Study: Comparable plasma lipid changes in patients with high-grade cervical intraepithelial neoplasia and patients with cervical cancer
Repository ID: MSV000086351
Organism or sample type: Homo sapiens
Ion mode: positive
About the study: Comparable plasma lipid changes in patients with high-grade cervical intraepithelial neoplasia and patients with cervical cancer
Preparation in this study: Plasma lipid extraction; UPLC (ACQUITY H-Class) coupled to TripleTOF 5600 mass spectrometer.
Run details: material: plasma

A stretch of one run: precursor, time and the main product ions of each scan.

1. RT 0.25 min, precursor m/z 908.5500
mz 820.8036 | ab 11
mz 846.7501 | ab 11
mz 846.8981 | ab 11
mz 864.6833 | ab 11
mz 864.8328 | ab 11
mz 865.0032 | ab 11
mz 880.0820 | ab 5
mz 886.7170 | ab 5
mz 908.5425 | ab 100
mz 908.5510 | ab 31

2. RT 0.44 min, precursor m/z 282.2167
mz 151.0295 | ab 44
mz 152.0278 | ab 22
mz 223.1085 | ab 22
mz 240.9884 | ab 30
mz 282.2138 | ab 100

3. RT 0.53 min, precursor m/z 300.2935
mz 89.0594 | ab 8
mz 133.0838 | ab 12
mz 177.1056 | ab 8
mz 258.9433 | ab 8
mz 283.1712 | ab 100
mz 283.1759 | ab 79
mz 283.1831 | ab 71
mz 283.2592 | ab 8
mz 283.2948 | ab 4
mz 300.2962 | ab 25

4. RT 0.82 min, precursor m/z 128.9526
mz 59.0561 | ab 4
mz 84.0804 | ab 8
mz 87.0536 | ab 12
mz 87.0919 | ab 4
mz 100.9581 | ab 4
mz 128.9505 | ab 96
mz 128.9553 | ab 100

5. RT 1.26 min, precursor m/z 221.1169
mz 57.0356 | ab 4
mz 62.9892 | ab 9
mz 161.0980 | ab 9
mz 165.0547 | ab 9
mz 165.0583 | ab 14
mz 203.1111 | ab 9
mz 221.1144 | ab 100
mz 221.1186 | ab 95

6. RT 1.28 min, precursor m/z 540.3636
mz 184.0721 | ab 5
mz 522.3437 | ab 9
mz 540.3568 | ab 81
mz 540.3699 | ab 100

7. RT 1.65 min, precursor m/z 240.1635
mz 127.0849 | ab 51
mz 127.0880 | ab 100
mz 127.0928 | ab 51
mz 133.0791 | ab 33
mz 155.1184 | ab 51
mz 180.9719 | ab 33
mz 180.9776 | ab 51
mz 180.9814 | ab 51
mz 195.1209 | ab 33
mz 198.1264 | ab 33

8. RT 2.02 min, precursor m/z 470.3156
mz 106.1059 | ab 8
mz 184.0701 | ab 16
mz 185.0740 | ab 16
mz 392.2420 | ab 8
mz 398.3659 | ab 8
mz 408.0402 | ab 8
mz 408.0858 | ab 8
mz 410.3209 | ab 8
mz 434.3634 | ab 16
mz 470.3109 | ab 100

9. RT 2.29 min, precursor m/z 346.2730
mz 71.0880 | ab 5
mz 311.2560 | ab 9
mz 328.9930 | ab 9
mz 329.0058 | ab 24
mz 329.0391 | ab 5
mz 329.1903 | ab 5
mz 329.2211 | ab 9
mz 329.2801 | ab 5
mz 346.2716 | ab 71
mz 346.2769 | ab 100

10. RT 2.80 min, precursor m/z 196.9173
mz 83.0600 | ab 9
mz 113.0324 | ab 18
mz 152.9284 | ab 18
mz 155.0816 | ab 54
mz 179.1463 | ab 18
mz 196.9153 | ab 73
mz 196.9193 | ab 100

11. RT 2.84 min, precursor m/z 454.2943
mz 59.0637 | ab 4
mz 313.2559 | ab 14
mz 313.2659 | ab 32
mz 313.2734 | ab 64
mz 313.2809 | ab 32
mz 318.2067 | ab 4
mz 437.3395 | ab 9
mz 454.2895 | ab 82
mz 454.2955 | ab 100

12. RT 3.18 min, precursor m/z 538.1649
mz 73.0516 | ab 3
mz 281.0552 | ab 11
mz 283.0437 | ab 11
mz 480.3255 | ab 7
mz 505.1092 | ab 7
mz 521.1208 | ab 11
mz 521.1273 | ab 14
mz 521.1434 | ab 21
mz 538.1620 | ab 100
mz 538.1719 | ab 60
